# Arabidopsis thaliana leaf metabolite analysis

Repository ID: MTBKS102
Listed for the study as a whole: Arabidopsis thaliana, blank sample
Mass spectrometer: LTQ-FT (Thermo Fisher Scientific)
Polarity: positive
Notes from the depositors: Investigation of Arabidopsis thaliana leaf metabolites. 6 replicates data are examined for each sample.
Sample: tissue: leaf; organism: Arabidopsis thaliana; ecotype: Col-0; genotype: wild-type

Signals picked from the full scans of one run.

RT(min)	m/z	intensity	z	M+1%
36.74	1101.643	8.0e3	-	-
36.90	249.206	1.5e4	-	-
36.92	731.180	2.6e4	-	-
36.92	811.919	2.3e4	-	-
36.92	810.440	1.8e4	-	-
36.93	1101.241	2.3e4	-	-
36.95	609.264	1.2e4	-	-
37.01	1132.547	4.0e4	1	58
37.01	1101.642	1.4e4	-	-
37.01	309.004	1.1e4	-	-
37.04	377.041	2.5e4	-	-
37.05	1162.558	2.0e4	-	-
37.05	378.039	1.4e4	-	-
37.10	540.612	2.8e4	-	-
37.11	236.184	2.6e4	-	-
37.11	607.265	1.6e4	-	-
37.13	501.269	1.2e4	-	-
37.18	594.348	2.4e4	-	-
37.19	599.304	1.8e4	-	-
37.21	235.183	3.4e4	-	-
37.28	311.995	2.4e4	-	-
37.30	609.262	9.6e3	-	-
37.30	1102.647	8.7e3	-	-
37.31	309.004	1.4e4	-	-
37.31	1141.657	9.8e3	-	-
37.36	454.192	1.6e4	-	-
37.39	236.184	3.7e4	-	-
37.39	1176.572	3.0e4	-	-
37.40	610.296	1.1e4	-	-
37.48	311.995	2.4e4	-	-
37.48	1124.746	9.3e3	-	-
37.49	540.613	2.5e4	-	-
37.49	379.038	1.7e4	-	-
37.58	1125.631	1.5e4	-	-
37.60	607.265	2.0e4	-	-
37.63	308.003	1.5e4	-	-
37.68	309.004	1.6e4	-	-
37.68	810.387	1.3e4	-	-
37.69	249.206	1.6e4	-	-
37.75	236.184	2.8e4	-	-
